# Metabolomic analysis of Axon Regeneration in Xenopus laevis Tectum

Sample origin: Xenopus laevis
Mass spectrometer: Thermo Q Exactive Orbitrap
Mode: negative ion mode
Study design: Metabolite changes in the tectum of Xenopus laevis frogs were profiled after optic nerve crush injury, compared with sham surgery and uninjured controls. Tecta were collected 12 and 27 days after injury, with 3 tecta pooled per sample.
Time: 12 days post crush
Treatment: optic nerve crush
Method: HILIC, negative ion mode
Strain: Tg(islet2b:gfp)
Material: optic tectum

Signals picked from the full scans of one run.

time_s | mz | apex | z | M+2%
167 | 308.172 | 6.4e3 | - | -
167 | 595.326 | 6.1e3 | - | -
167 | 230.766 | 6.1e3 | - | -
167 | 384.161 | 5.7e3 | - | -
167 | 286.090 | 5.6e3 | - | -
167 | 309.067 | 5.4e3 | - | -
167 | 131.035 | 5.2e3 | - | -
167 | 405.205 | 5.2e3 | - | -
167 | 87.711 | 5.1e3 | - | -
167 | 335.999 | 4.8e3 | - | -
167 | 87.714 | 4.3e3 | - | -
168 | 180.973 | 4.0e4 | - | -
168 | 137.008 | 2.7e4 | - | -
168 | 248.961 | 2.5e4 | - | -
168 | 132.864 | 1.4e4 | - | -
168 | 316.948 | 1.4e4 | - | -
168 | 264.935 | 1.2e4 | - | -
168 | 273.828 | 7.4e3 | - | -
168 | 332.922 | 6.0e3 | - | -
168 | 152.925 | 5.9e3 | - | -
168 | 296.998 | 4.2e3 | - | -
169 | 484.264 | 8.1e3 | - | -
169 | 215.868 | 4.2e3 | - | -
170 | 139.001 | 6.0e4 | - | -
170 | 298.943 | 2.3e4 | - | -
170 | 594.323 | 2.1e4 | - | -
170 | 243.755 | 8.5e3 | - | -
170 | 297.153 | 6.0e3 | - | -
170 | 160.838 | 5.3e3 | - | -
170 | 200.871 | 5.0e3 | - | -
170 | 87.712 | 4.8e3 | - | -
171 | 128.959 | 7.5e4 | - | -
171 | 107.993 | 6.5e4 | - | -
171 | 198.808 | 6.3e4 | - | -
171 | 194.988 | 4.1e4 | - | -
171 | 209.834 | 3.6e4 | - | -
171 | 441.682 | 3.3e4 | - | -
171 | 105.018 | 3.2e4 | - | -
171 | 439.685 | 2.8e4 | - | -
171 | 129.975 | 2.6e4 | - | -
171 | 314.113 | 2.3e4 | - | -
171 | 102.956 | 2.1e4 | - | -
171 | 325.185 | 2.1e4 | - | -
171 | 197.803 | 2.1e4 | - | -
171 | 218.817 | 2.0e4 | - | -
171 | 443.679 | 1.9e4 | - | -
171 | 163.839 | 1.7e4 | - | -
171 | 132.869 | 1.5e4 | - | -
171 | 221.852 | 1.5e4 | - | -
171 | 219.090 | 1.3e4 | - | -
171 | 437.688 | 1.2e4 | - | -
171 | 196.947 | 1.2e4 | - | -
171 | 146.965 | 9.9e3 | - | -
171 | 130.956 | 9.8e3 | - | -
171 | 88.003 | 8.6e3 | - | -
171 | 179.902 | 8.3e3 | - | -
171 | 789.442 | 7.1e3 | - | -
171 | 445.676 | 6.1e3 | - | -
171 | 131.035 | 5.8e3 | - | -
171 | 89.023 | 5.8e3 | - | -
171 | 118.930 | 5.0e3 | - | -
171 | 90.009 | 4.9e3 | - | -
171 | 126.904 | 4.9e3 | - | -
171 | 247.128 | 4.6e3 | - | -
171 | 190.997 | 4.4e3 | - | -
171 | 423.223 | 4.4e3 | - | -
172 | 352.073 | 4.7e4 | 1 | -
172 | 148.952 | 2.8e4 | - | -
172 | 84.989 | 2.3e4 | - | -
172 | 224.983 | 1.7e4 | - | -
173 | 312.731 | 2.6e4 | - | -
173 | 314.729 | 2.0e4 | - | -
173 | 118.014 | 1.8e4 | - | -
173 | 229.791 | 1.3e4 | - | -
173 | 275.824 | 9.2e3 | - | -
173 | 316.727 | 9.0e3 | - | -
173 | 267.748 | 7.5e3 | - | -
173 | 231.829 | 6.9e3 | - | -
173 | 212.834 | 5.4e3 | - | -
173 | 336.859 | 4.8e3 | - | -
173 | 166.004 | 4.6e3 | - | -
174 | 177.865 | 2.6e4 | - | -
174 | 310.734 | 1.5e4 | - | -
174 | 139.896 | 7.1e3 | - | -
174 | 100.903 | 5.8e3 | - | -
174 | 181.860 | 5.7e3 | - | -
174 | 233.827 | 5.7e3 | - | -
176 | 68.994 | 5.1e4 | - | -
176 | 160.867 | 6.3e3 | - | -
176 | 171.831 | 5.9e3 | - | -
177 | 194.855 | 5.2e3 | - | -
178 | 144.991 | 4.4e4 | - | -
178 | 156.056 | 2.8e4 | - | -
178 | 409.192 | 4.4e3 | - | -
179 | 68.994 | 5.5e4 | - | -
179 | 789.386 | 4.6e3 | - | -
180 | 112.982 | 1.7e4 | - | -
181 | 87.709 | 5.1e3 | - | -
181 | 130.992 | 4.4e3 | - | -
182 | 158.846 | 7.8e4 | - | -
